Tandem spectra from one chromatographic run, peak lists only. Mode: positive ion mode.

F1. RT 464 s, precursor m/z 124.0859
m/z | rel_int
123.089 | 118
124.038 | 113
124.068 | 145
124.088 | 999

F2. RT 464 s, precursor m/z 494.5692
m/z | rel_int
98.985 | 231
115.077 | 48
119.084 | 69
175.146 | 67
198.178 | 60
302.024 | 45
311.846 | 81
327.197 | 45
375.060 | 98
432.348 | 69
470.881 | 95
474.422 | 79
476.306 | 48
492.549 | 50
494.564 | 999

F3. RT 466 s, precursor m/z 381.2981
m/z | rel_int
97.103 | 68
107.012 | 64
125.978 | 40
335.280 | 42
338.339 | 302
363.247 | 52
364.327 | 99
375.189 | 47
379.188 | 47
379.323 | 59
381.296 | 999

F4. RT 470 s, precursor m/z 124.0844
m/z | rel_int
123.966 | 33
124.040 | 126
124.086 | 999

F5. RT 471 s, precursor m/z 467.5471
m/z | rel_int
113.046 | 634
136.121 | 999
139.146 | 463
213.140 | 487
217.770 | 731
224.058 | 560
270.317 | 487
298.991 | 512
300.273 | 463
359.341 | 731
374.800 | 609
427.306 | 609
432.366 | 536
437.937 | 438
464.007 | 658
464.336 | 512
465.235 | 487

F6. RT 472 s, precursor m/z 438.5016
m/z | rel_int
98.984 | 356
116.994 | 37
156.952 | 35
212.084 | 33
227.187 | 37
242.294 | 48
249.218 | 42
321.136 | 35
344.201 | 35
397.046 | 43
438.503 | 999

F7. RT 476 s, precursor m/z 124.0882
m/z | rel_int
115.962 | 70
124.086 | 999

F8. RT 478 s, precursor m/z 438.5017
m/z | rel_int
95.087 | 35
98.984 | 597
106.090 | 37
212.197 | 26
258.896 | 18
267.176 | 38
310.155 | 30
391.159 | 34
419.158 | 20
434.519 | 17
436.039 | 21
436.276 | 18
436.706 | 21
438.503 | 999

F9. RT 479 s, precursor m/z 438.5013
m/z | rel_int
85.100 | 39
89.036 | 46
98.984 | 527
100.987 | 125
116.996 | 101
279.964 | 42
299.151 | 30
317.215 | 41
327.379 | 37
354.276 | 46
436.523 | 55
438.504 | 999

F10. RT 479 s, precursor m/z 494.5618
m/z | rel_int
98.983 | 197
187.145 | 35
212.976 | 42
260.212 | 38
267.174 | 97
269.295 | 66
284.186 | 66
355.241 | 57
375.246 | 35
408.094 | 53
436.363 | 38
438.664 | 66
445.279 | 57
458.425 | 44
492.543 | 46
494.568 | 999

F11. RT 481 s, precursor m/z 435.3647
m/z | rel_int
85.100 | 21
98.983 | 999
109.101 | 23
113.129 | 13
116.994 | 109
121.098 | 15
162.995 | 12
169.198 | 73
175.148 | 16
182.992 | 13
186.221 | 21
228.996 | 16
265.225 | 15
267.095 | 36
267.177 | 69
268.179 | 21
290.261 | 11
370.780 | 17
372.754 | 15
386.833 | 17
390.811 | 24
393.831 | 12
433.228 | 13
433.297 | 46
433.369 | 11
433.414 | 11

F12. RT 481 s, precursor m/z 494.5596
m/z | rel_int
98.985 | 999
116.986 | 350
243.287 | 234
291.184 | 402
332.190 | 273
410.057 | 273
411.749 | 415
429.355 | 208
439.345 | 325
475.253 | 311
492.276 | 234

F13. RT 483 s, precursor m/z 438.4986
m/z | rel_int
98.983 | 999
113.134 | 282
116.994 | 653
125.133 | 423
242.291 | 282
267.175 | 295
271.319 | 371
300.077 | 384
325.102 | 243
382.061 | 474
436.210 | 320
436.497 | 666

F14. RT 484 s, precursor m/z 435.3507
m/z | rel_int
98.983 | 999
100.988 | 39
103.048 | 27
116.996 | 103
135.114 | 25
162.908 | 23
194.993 | 13
199.172 | 12
215.990 | 13
229.006 | 13
229.125 | 16
267.164 | 13
270.809 | 13
271.040 | 22
275.114 | 19
283.150 | 14
378.269 | 24
417.237 | 14
433.229 | 14
433.303 | 29

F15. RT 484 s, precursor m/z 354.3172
m/z | rel_int
87.059 | 70
95.019 | 53
96.020 | 76
115.049 | 55
117.074 | 190
131.080 | 67
139.080 | 102
153.168 | 82
181.189 | 96
227.142 | 126
248.879 | 55
251.243 | 53
257.218 | 47
285.001 | 53
308.897 | 53
313.296 | 181
322.058 | 96
325.806 | 47
331.244 | 76
331.304 | 999
332.303 | 231
336.298 | 64
340.159 | 64
349.302 | 61

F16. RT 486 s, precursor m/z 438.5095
m/z | rel_int
85.102 | 45
98.984 | 999
100.119 | 55
100.990 | 72
116.992 | 134
214.252 | 144
251.237 | 42
284.037 | 50
351.267 | 57
385.811 | 59
399.034 | 67
436.375 | 57

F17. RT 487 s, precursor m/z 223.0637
m/z | rel_int
93.061 | 214
117.020 | 252
155.974 | 183
156.987 | 397
164.987 | 175
169.029 | 420
177.954 | 145
180.859 | 160
191.001 | 130
192.006 | 153
192.984 | 252
200.971 | 595
209.010 | 999
213.007 | 145
223.060 | 953

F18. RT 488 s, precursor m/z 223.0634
m/z | rel_int
149.130 | 93
163.072 | 137
177.954 | 93
192.004 | 83
200.970 | 289
205.199 | 78
207.030 | 127
207.135 | 108
209.009 | 162
223.060 | 999

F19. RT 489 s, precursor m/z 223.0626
m/z | rel_int
81.068 | 317
137.964 | 634
149.128 | 293
151.024 | 219
155.975 | 658
157.949 | 256
178.117 | 305
178.961 | 244
195.010 | 244
196.979 | 999
200.971 | 804
207.029 | 329
209.009 | 402

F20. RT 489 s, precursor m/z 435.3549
m/z | rel_int
85.102 | 49
98.984 | 999
116.994 | 135
120.087 | 19
164.983 | 27
197.012 | 11
198.994 | 25
213.005 | 23
214.983 | 18
228.999 | 16
235.173 | 13
239.146 | 12
242.284 | 29
267.170 | 28
350.202 | 12
377.400 | 14
378.271 | 12
399.214 | 19
433.306 | 21

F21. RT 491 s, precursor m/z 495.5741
m/z | rel_int
87.043 | 90
98.984 | 381
212.237 | 106
223.220 | 77
227.189 | 93
243.285 | 61
267.172 | 74
270.315 | 123
276.082 | 74
347.194 | 58
457.354 | 142
472.247 | 58
479.254 | 61
482.415 | 71
492.085 | 71
492.551 | 213
492.960 | 74
493.453 | 61
493.537 | 77
495.573 | 999

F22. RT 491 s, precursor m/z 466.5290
m/z | rel_int
83.087 | 15
85.102 | 18
138.058 | 18
225.060 | 10
237.985 | 13
240.272 | 27
242.281 | 12
270.316 | 14
329.163 | 12
409.206 | 11
426.441 | 25
450.097 | 12
451.810 | 9
464.511 | 12
466.535 | 999

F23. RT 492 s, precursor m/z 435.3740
m/z | rel_int
85.102 | 27
87.040 | 23
98.984 | 999
99.010 | 15
103.076 | 20
116.901 | 20
116.995 | 115
127.147 | 16
157.124 | 18
194.997 | 19
196.953 | 15
197.988 | 18
200.994 | 20
210.986 | 27
213.008 | 18
213.046 | 17
216.022 | 13
229.007 | 50
247.011 | 17
267.147 | 18
267.175 | 66
268.172 | 21
288.121 | 21
293.286 | 27
301.097 | 17
313.218 | 22
332.177 | 23
341.259 | 17
362.750 | 13
371.854 | 20
400.040 | 15
433.195 | 13
433.286 | 32
435.373 | 16

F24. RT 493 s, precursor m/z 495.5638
m/z | rel_int
87.037 | 192
98.985 | 999
157.058 | 215
212.232 | 185
240.274 | 155
243.283 | 163
270.316 | 178
275.283 | 155
332.147 | 155
388.377 | 200
492.226 | 126
493.508 | 237
493.546 | 178

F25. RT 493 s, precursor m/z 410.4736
m/z | rel_int
81.069 | 93
107.085 | 112
117.049 | 102
125.096 | 65
155.887 | 78
175.140 | 87
240.883 | 53
282.278 | 74
349.201 | 112
355.253 | 65
365.969 | 84
396.047 | 74
397.218 | 62
410.471 | 999

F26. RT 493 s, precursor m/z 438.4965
m/z | rel_int
98.984 | 372
100.988 | 29
116.995 | 13
130.071 | 15
162.904 | 11
165.122 | 9
267.172 | 11
294.117 | 12
297.099 | 11
313.136 | 13
431.771 | 19
438.503 | 999

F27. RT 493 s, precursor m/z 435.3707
m/z | rel_int
80.972 | 16
85.103 | 23
98.983 | 999
99.116 | 17
100.990 | 22
116.995 | 192
120.089 | 16
140.012 | 13
164.986 | 22
198.989 | 16
212.984 | 13
214.259 | 11
267.062 | 12
267.094 | 43
267.122 | 20
267.171 | 24
281.098 | 11
374.146 | 12
386.735 | 11
410.330 | 12
418.286 | 12
421.465 | 11
422.043 | 14
433.306 | 45
435.372 | 15

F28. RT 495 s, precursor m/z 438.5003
m/z | rel_int
85.099 | 15
98.983 | 404
116.985 | 21
128.108 | 16
162.093 | 21
188.114 | 23
246.047 | 17
261.263 | 14
267.167 | 12
268.172 | 14
269.183 | 14
270.793 | 17
282.279 | 17
332.052 | 15
332.901 | 24
339.162 | 13
369.040 | 19
425.871 | 17
434.123 | 18
436.328 | 20
438.504 | 999

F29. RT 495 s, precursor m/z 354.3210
m/z | rel_int
77.003 | 152
86.106 | 101
95.020 | 85
110.104 | 83
113.076 | 72
121.108 | 67
125.131 | 57
131.086 | 77
149.096 | 52
167.096 | 54
177.163 | 80
185.947 | 57
282.286 | 59
285.003 | 44
295.269 | 119
309.103 | 70
310.310 | 126
313.295 | 191
314.261 | 85
314.297 | 85
315.293 | 65
321.792 | 83
331.303 | 999
331.831 | 75
332.304 | 186
334.872 | 46
335.316 | 72
349.316 | 62
352.259 | 65
352.311 | 72
354.325 | 568

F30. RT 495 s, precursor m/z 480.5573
m/z | rel_int
98.983 | 820
111.079 | 666
121.065 | 768
127.076 | 794
184.077 | 871
198.999 | 743
203.121 | 435
208.930 | 410
243.285 | 922
247.113 | 538
282.289 | 999
311.150 | 794
403.383 | 512
478.329 | 666

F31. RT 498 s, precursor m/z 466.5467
m/z | rel_int
87.057 | 474
214.255 | 525
227.189 | 749
229.139 | 449
239.056 | 999
256.261 | 774
257.249 | 724
300.064 | 449
321.328 | 500
357.074 | 550
379.245 | 550
391.675 | 425
395.266 | 425
396.018 | 500
396.979 | 674
406.237 | 824
407.248 | 674
430.078 | 525
446.221 | 474
451.403 | 425
456.298 | 799
463.115 | 400
464.310 | 649
464.380 | 525
464.512 | 699

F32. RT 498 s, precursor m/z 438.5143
m/z | rel_int
85.093 | 50
98.984 | 999
100.987 | 86
113.134 | 67
116.980 | 46
127.073 | 75
187.216 | 46
201.104 | 44
239.139 | 52
371.721 | 71
406.974 | 46
436.398 | 67
436.496 | 75

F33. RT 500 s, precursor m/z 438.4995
m/z | rel_int
98.985 | 482
116.997 | 49
180.917 | 19
214.007 | 21
231.000 | 34
287.048 | 15
311.318 | 21
321.036 | 24
343.863 | 27
398.243 | 26
420.402 | 23
438.503 | 999

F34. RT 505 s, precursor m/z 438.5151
m/z | rel_int
86.102 | 60
98.984 | 999
100.990 | 103
115.071 | 68
116.993 | 51
127.149 | 53
179.082 | 53
179.181 | 35
220.194 | 56
238.888 | 49
240.878 | 68
242.278 | 49
245.223 | 72
250.186 | 43
251.248 | 84
267.167 | 56
269.158 | 33
270.323 | 99
299.276 | 39
303.114 | 74
423.366 | 41
429.480 | 37
436.221 | 56
436.326 | 39
436.360 | 39
436.486 | 74

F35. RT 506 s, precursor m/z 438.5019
m/z | rel_int
98.983 | 493
116.998 | 13
118.998 | 12
145.085 | 24
155.012 | 15
162.908 | 13
186.216 | 12
220.931 | 14
225.179 | 12
242.247 | 14
243.814 | 14
274.793 | 12
286.190 | 23
321.810 | 13
330.222 | 15
388.350 | 12
394.018 | 14
436.165 | 14
436.332 | 20
438.504 | 999

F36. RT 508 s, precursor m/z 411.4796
m/z | rel_int
83.086 | 137
84.042 | 117
201.115 | 157
245.121 | 157
334.772 | 223
404.890 | 162
409.329 | 112
411.478 | 999

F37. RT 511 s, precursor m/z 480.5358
m/z | rel_int
117.092 | 877
127.075 | 414
149.024 | 487
162.901 | 536
175.136 | 999
209.011 | 536
240.876 | 414
251.805 | 390
268.177 | 512
270.313 | 682
273.133 | 706
400.668 | 658
433.178 | 487
478.282 | 633
478.311 | 512

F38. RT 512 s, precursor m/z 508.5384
m/z | rel_int
79.022 | 56
83.043 | 67
117.091 | 140
135.098 | 35
137.107 | 67
175.130 | 116
176.141 | 86
209.079 | 45
224.053 | 39
233.169 | 65
247.244 | 52
256.262 | 60
264.840 | 41
283.264 | 35
284.271 | 54
285.295 | 32
291.211 | 49
327.198 | 43
362.760 | 35
427.343 | 39
439.326 | 37
454.465 | 82
459.278 | 43
465.382 | 56
468.493 | 69
469.802 | 34
477.828 | 43
491.376 | 37
494.427 | 39
497.273 | 62
503.377 | 54
506.295 | 37
506.329 | 47
506.553 | 54
506.585 | 62
508.542 | 999

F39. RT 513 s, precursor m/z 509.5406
m/z | rel_int
95.088 | 376
98.982 | 246
108.089 | 695
117.090 | 608
124.082 | 420
142.026 | 376
175.138 | 999
180.124 | 362
190.906 | 319
200.155 | 261
227.200 | 348
233.180 | 434
239.970 | 608
256.265 | 333
257.280 | 304
271.284 | 594
283.176 | 304
284.294 | 666
291.220 | 232
302.833 | 275
326.781 | 261
333.145 | 319
424.729 | 376
425.319 | 275
491.284 | 290
492.349 | 319
494.513 | 405
503.298 | 290
506.542 | 348
507.322 | 579
507.857 | 478

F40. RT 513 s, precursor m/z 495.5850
m/z | rel_int
98.985 | 999
242.289 | 244
269.247 | 191
270.319 | 266
313.271 | 276
327.199 | 170
342.292 | 213
403.302 | 181
435.287 | 213
435.357 | 691
436.271 | 202
451.333 | 213
455.013 | 170
457.346 | 351
472.310 | 266
474.803 | 191
480.392 | 308
492.550 | 223
492.848 | 213
493.224 | 330

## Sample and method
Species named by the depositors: Homo sapiens
Acquired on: maXis
Study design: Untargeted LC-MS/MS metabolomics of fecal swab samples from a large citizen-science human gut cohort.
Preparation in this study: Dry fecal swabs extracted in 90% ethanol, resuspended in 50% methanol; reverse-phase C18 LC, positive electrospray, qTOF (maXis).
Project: AmericanGut3K dataset
Tags: Fecal
